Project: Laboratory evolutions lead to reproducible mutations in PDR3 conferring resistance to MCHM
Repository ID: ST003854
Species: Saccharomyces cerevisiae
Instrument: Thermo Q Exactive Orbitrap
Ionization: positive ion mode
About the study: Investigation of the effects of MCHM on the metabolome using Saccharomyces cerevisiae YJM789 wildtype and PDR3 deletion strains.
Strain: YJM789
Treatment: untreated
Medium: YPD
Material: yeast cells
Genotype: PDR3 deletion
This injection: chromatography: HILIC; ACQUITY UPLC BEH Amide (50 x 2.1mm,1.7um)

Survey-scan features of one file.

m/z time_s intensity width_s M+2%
169.058 22 1.3e5 3 -
249.054 22 1.2e5 13 -
340.394 22 1.2e5 6 -
147.077 22 9.1e5 6 -
217.119 22 7.1e5 7 -
213.087 22 4.6e5 6 -
189.087 22 2.1e5 4 -
236.096 22 1.7e5 6 -
186.076 22 1.5e5 3 -
200.103 22 1.4e5 6 -
203.103 22 1.3e5 9 -
393.377 22 1.1e5 22 -
69.046 22 1.1e5 10 -
311.147 22 1.1e5 5 -
350.217 22 1.1e5 10 -
422.384 22 1.1e5 38 -
450.270 22 1.0e5 18 -
480.426 22 1.0e5 3 -
306.191 22 9.0e4 4 -
221.092 22 8.9e4 3 -
418.280 22 8.8e4 22 -
232.129 23 1.8e5 11 -
257.051 23 1.4e5 4 -
260.067 23 1.1e5 3 -
200.238 23 1.1e5 15 -
422.275 23 1.0e5 13 -
152.949 23 9.7e4 13 -
394.244 23 9.6e4 6 -
262.181 23 8.8e4 13 -
432.296 23 8.6e4 14 -
406.353 23 7.9e4 17 -
314.196 23 7.8e4 8 -
97.040 24 2.1e6 3 -
201.233 24 1.2e6 3 -
277.086 24 4.8e5 11 -
116.071 24 4.6e5 10 -
128.144 24 3.4e5 5 -
444.309 24 1.2e5 28 -
374.254 24 1.1e5 23 -
478.301 24 1.1e5 18 -
314.342 24 9.9e4 17 -
334.223 24 9.8e4 16 -
103.070 24 9.7e4 14 -
99.045 24 7.7e4 4 -
199.108 25 1.9e6 5 -
190.108 25 1.4e6 14 -
213.124 25 6.6e5 5 -
241.170 25 6.0e5 3 -
173.092 25 1.9e5 6 -
190.993 25 1.4e5 13 -
191.978 25 1.0e5 28 -
244.206 25 1.0e5 6 -
476.286 25 9.5e4 11 -
466.374 25 9.3e4 17 -
375.345 25 8.7e4 5 -
227.155 26 2.5e6 3 -
167.155 26 9.1e5 3 -
242.150 26 4.7e5 7 -
205.170 26 4.2e5 3 -
214.119 26 3.8e5 5 -
218.103 26 3.2e5 6 -
158.191 26 1.3e5 27 -
388.269 26 9.9e4 27 -
604.333 26 8.2e4 4 -
213.139 26 1.9e6 4 -
430.244 26 1.1e6 3 -
244.264 26 5.5e5 4 -
211.127 26 4.8e5 4 -
280.181 26 2.7e5 3 -
115.051 26 2.2e5 5 -
182.191 26 1.2e5 46 -
334.295 26 1.0e5 22 -
388.394 26 8.1e4 14 -
191.155 27 1.7e6 5 -
266.165 27 1.0e6 4 -
215.155 27 1.6e5 3 -
358.368 27 1.3e5 17 -
189.139 27 1.3e5 5 -
235.039 27 1.1e5 8 -
192.175 27 7.9e4 3 -
199.123 28 2.0e6 3 -
195.077 28 8.6e5 4 -
171.077 28 7.0e5 5 -
197.111 28 3.9e5 3 -
271.181 28 2.4e5 3 -
356.353 28 1.8e5 5 -
119.046 28 1.6e5 4 -
144.081 28 1.5e5 12 -
144.175 28 1.2e5 4 -
177.139 29 1.2e6 4 -
201.087 29 9.0e5 6 -
183.095 29 4.2e5 3 -
252.150 29 4.1e5 3 -
226.119 29 2.5e5 5 -
234.085 29 1.1e5 3 -
241.080 29 1.0e5 4 -
125.071 29 1.0e5 11 -
257.165 30 1.6e6 4 -
185.108 30 1.0e6 3 -
194.154 30 2.5e5 4 -
201.139 30 2.5e5 5 -
152.131 30 1.9e5 3 -
152.120 30 1.5e5 4 -
330.228 30 1.0e5 11 -
206.046 30 9.7e5 4 -
267.078 30 4.2e5 6 -
180.139 30 3.5e5 4 -
223.181 30 3.4e5 4 -
173.071 30 2.5e5 6 -
326.172 30 1.9e5 9 -
161.108 30 1.8e5 9 -
178.993 30 1.8e5 12 -
219.098 30 1.7e5 7 -
148.112 30 1.5e5 4 -
290.153 30 1.4e5 4 -
186.060 30 1.3e5 3 -
218.114 30 1.1e5 5 -
245.096 31 9.6e5 6 -
187.123 31 7.6e5 5 -
265.191 31 7.4e5 4 -
144.138 31 6.7e5 5 -
253.093 31 6.7e5 5 -
137.046 31 5.5e5 5 -
209.165 31 4.6e5 5 -
368.292 31 4.1e5 39 -
228.233 31 3.4e5 4 -
153.139 31 3.1e5 4 -
116.144 31 2.3e5 5 -
195.095 31 2.1e5 3 -
121.065 31 2.0e5 10 -
259.181 31 2.0e5 3 -
276.134 31 1.8e5 6 -
181.097 31 1.6e5 6 -
175.123 31 1.4e5 7 -
247.111 31 1.0e5 6 -
103.125 31 1.0e5 18 -
399.308 31 6.3e4 5 -
251.176 32 6.0e5 4 -
275.075 32 3.4e5 5 -
134.097 32 1.8e5 4 -
239.225 32 1.7e5 9 -
130.065 32 1.3e5 18 -
158.097 32 1.0e5 24 -
147.064 32 9.6e4 6 -
80.994 32 8.3e4 9 -
227.103 33 2.1e6 7 -
173.108 33 8.2e5 6 -
181.080 33 5.9e5 3 -
138.115 33 5.4e5 5 -
175.072 33 4.7e5 6 -
138.105 33 2.9e5 4 -
214.123 33 2.3e5 3 -
245.165 33 2.2e5 4 -
171.113 33 2.1e5 3 -
158.045 33 2.0e5 4 -
219.035 33 2.0e5 4 -
157.170 33 1.8e5 3 -
166.123 33 1.7e5 8 -
249.085 33 1.4e5 6 -
158.060 33 1.1e5 9 -
358.259 33 1.0e5 3 -
271.152 33 9.6e4 20 -
373.220 33 8.6e4 7 -
231.084 33 8.4e4 11 -
178.134 34 2.0e6 4 -
139.123 34 1.1e6 5 -
189.087 34 9.9e5 6 -
211.069 34 6.6e5 6 -
293.113 34 5.2e5 12 -
320.288 34 1.0e5 30 -
310.223 34 7.8e4 5 -
272.186 34 1.0e6 4 -
140.053 34 7.5e5 4 -
195.150 34 4.6e5 14 -
237.160 34 3.7e5 6 -
114.128 34 1.1e5 29 -
313.162 34 8.7e4 13 -
360.311 34 8.5e4 18 -
106.951 34 7.6e4 8 -
215.118 35 1.6e6 5 -
124.100 35 6.1e5 4 -
200.107 35 5.2e5 3 -
208.064 35 4.2e5 7 -
211.123 35 2.8e5 4 -
231.149 35 2.6e5 5 -
157.097 35 2.5e5 4 -
167.064 35 2.2e5 3 -
246.170 35 2.0e5 3 -
144.066 35 1.5e5 7 -
174.055 35 8.7e4 8 -
117.066 35 8.2e4 7 -
159.092 36 1.4e6 4 -
125.108 36 1.2e6 4 -
205.065 36 8.5e5 6 -
122.097 36 6.6e5 4 -
243.098 36 3.4e5 6 -
230.046 36 2.7e5 6 -
108.081 36 2.6e5 7 -
152.107 36 2.2e5 8 -
169.170 36 1.7e5 33 -
207.150 36 1.0e5 10 -
247.144 36 1.0e5 6 -
157.076 36 8.1e4 8 -
187.072 37 2.3e6 5 -
223.144 37 1.1e6 6 -
201.087 37 8.2e5 4 -
300.156 37 6.5e5 10 -
312.230 37 6.3e5 42 -
231.035 37 3.7e5 6 -
169.134 37 3.3e5 5 -
146.154 37 3.3e5 7 -
245.077 37 3.0e5 4 -
164.107 37 2.4e5 6 -
314.129 37 2.2e5 11 -
113.035 37 2.0e5 5 -
322.138 37 1.6e5 11 -
316.013 37 1.4e5 3 -
257.113 37 1.4e5 5 -
496.276 37 1.0e5 11 -
680.480 37 7.5e4 15 -
141.139 38 5.4e5 6 -
169.061 38 5.1e5 6 -
147.092 38 4.7e5 4 -
221.092 38 2.1e5 10 -
417.100 38 2.1e5 3 -
312.113 38 1.0e5 8 -
121.076 38 1.3e6 4 -
201.103 38 7.8e5 4 -
248.222 38 5.0e5 4 -
217.134 38 4.4e5 5 -
110.084 38 1.6e5 3 -
143.082 38 1.0e5 3 -
143.118 38 9.3e4 5 -
98.097 39 2.3e5 6 -
120.066 39 1.3e5 6 -
375.130 39 1.0e5 5 -
132.035 39 9.3e4 24 -
306.264 39 9.3e4 29 -
406.280 39 8.7e4 6 -
249.160 39 8.6e4 6 -
188.165 39 8.6e4 9 -
244.206 39 7.5e4 13 -
406.353 39 7.4e4 6 -
181.134 40 1.2e6 10 -
150.092 40 9.5e5 5 -
165.103 40 8.4e5 7 -
233.129 40 3.5e5 4 -
186.088 40 3.4e5 5 -
166.087 40 3.0e5 6 -
177.103 40 2.3e5 6 -
286.140 40 2.3e5 16 -
130.123 40 2.1e5 5 -
229.118 40 2.1e5 7 -
163.072 40 2.1e5 6 -
111.056 40 1.4e5 4 -
197.092 40 1.4e5 3 -
253.191 40 1.3e5 10 -
83.064 40 1.3e5 9 -
225.160 40 1.3e5 6 -
378.358 40 1.2e5 28 -
191.118 40 1.2e5 10 -
259.144 40 1.1e5 5 -
243.134 40 1.0e5 6 -
155.154 40 1.0e5 43 -
117.111 40 9.5e4 17 -
198.186 40 8.3e4 14 -
193.134 41 1.3e6 5 -
217.020 41 1.0e6 5 -
111.092 41 7.3e5 5 -
138.092 41 7.3e5 12 -
173.056 41 7.3e5 5 -
139.087 41 4.2e5 5 -
155.045 41 2.9e5 5 -
235.145 41 2.6e5 10 -
142.123 41 2.5e5 6 -
374.130 41 2.2e5 13 -
150.103 41 1.9e5 6 -
301.997 41 1.7e5 3 -
57.034 41 1.3e5 3 -
283.175 41 9.5e4 8 -
311.147 41 9.5e4 15 -
298.187 41 7.6e4 6 -
162.078 42 4.5e5 4 -
203.118 42 3.0e5 5 -
211.145 42 2.6e5 9 -
59.073 42 2.0e5 10 -
153.102 42 1.9e6 6 -
227.118 42 3.8e5 5 -
313.234 42 1.6e5 45 -
375.345 42 8.0e4 11 -
85.029 43 1.9e6 3 -
58.066 43 1.6e6 4 -
219.113 43 7.4e5 5 -
261.131 43 6.8e5 55 -
369.298 43 6.1e5 46 -
155.118 43 3.5e5 6 -
131.061 43 3.5e5 6 -
239.176 43 2.5e5 10 -
182.104 43 1.9e5 6 -
406.389 43 1.9e5 3 -
96.069 43 1.6e5 4 -
102.132 43 1.5e5 9 -
230.118 43 1.2e5 3 -
244.191 43 9.9e4 37 -
466.374 43 9.5e4 16 -
273.167 44 7.7e5 55 -
130.087 44 6.5e5 5 -
181.010 44 4.3e5 5 -
136.076 44 3.7e5 5 -
129.139 44 2.6e5 6 -
200.055 44 2.3e5 6 -
147.077 44 1.7e5 6 -
200.104 44 1.1e5 4 -
205.121 45 1.6e6 5 -
59.074 45 1.1e6 6 -
385.292 45 7.7e5 51 -
102.092 45 7.2e5 20 -
138.043 45 6.8e5 5 -
145.050 45 5.5e5 5 -
175.002 45 4.0e5 6 -
305.157 45 3.9e5 49 -
178.072 45 2.4e5 5 -
167.032 45 2.3e5 4 -
71.086 45 2.2e5 5 -
294.093 45 2.1e5 5 -
457.350 45 1.9e5 52 -
136.087 45 1.4e5 6 -
218.108 45 1.3e5 44 -
443.298 45 1.3e5 12 -
189.087 45 1.2e5 5 -
217.082 45 9.7e4 6 -
487.361 45 9.2e4 10 -
388.394 45 8.2e4 22 -
195.113 46 8.6e5 10 -
242.079 46 5.5e5 5 -
429.221 46 5.3e5 4 -
179.118 46 5.1e5 12 -
51.031 46 4.1e5 6 -
311.083 46 2.5e5 5 -
284.064 46 2.1e5 5 -
556.442 46 1.5e5 36 -
370.301 46 1.2e5 31 -
501.376 46 1.0e5 14 -
466.410 46 9.3e4 9 -
414.327 46 8.9e4 9 -
224.128 46 8.1e4 5 -
204.131 46 1.3e6 8 -
330.166 46 1.3e6 11 -
307.223 46 7.2e5 4 -
97.077 46 6.7e5 6 -
105.105 46 4.4e5 4 -
204.105 46 4.2e5 7 -
315.178 46 1.5e5 52 -
208.134 46 1.4e5 4 -
393.210 46 1.3e5 30 -
156.139 46 1.3e5 18 -
289.126 46 1.3e5 18 -
453.398 46 1.2e5 38 -
427.303 46 1.1e5 36 -
373.220 46 9.8e4 13 -
183.092 47 1.8e6 6 -
113.108 47 8.9e5 6 -
139.087 47 5.0e5 5 -
101.108 47 4.1e5 3 -
152.071 47 2.5e5 4 -
197.129 48 1.7e6 6 -
118.066 48 1.1e6 4 -
129.103 48 9.7e5 4 -
173.202 48 7.7e5 6 -
163.123 48 7.0e5 5 -
180.102 48 6.4e5 9 -
128.107 48 6.1e5 6 -
440.373 48 4.9e5 3 -
221.059 48 3.6e5 6 -
352.148 48 3.2e5 14 -
536.301 48 3.2e5 3 -
191.066 48 3.1e5 6 -
123.094 48 3.0e5 3 -
77.039 48 2.4e5 3 -
225.160 48 2.2e5 6 -
468.405 48 1.5e5 3 -
151.087 48 1.4e5 15 -
57.071 48 1.2e5 5 -
271.152 48 1.1e5 23 -
328.233 48 8.1e4 14 -
72.082 49 1.5e6 5 -
181.145 49 1.4e6 4 -
231.098 49 7.3e5 6 -
221.129 49 5.5e5 6 -
331.209 49 4.8e5 53 -
215.126 49 3.8e5 48 -
103.055 49 2.8e5 3 -
275.061 49 2.4e5 5 -
233.129 49 2.1e5 5 -
360.238 49 1.8e5 14 -
192.102 49 1.8e5 4 -
280.166 49 1.6e5 4 -
98.097 49 1.3e5 5 -
302.197 49 1.1e5 18 -
106.050 49 1.1e5 3 -
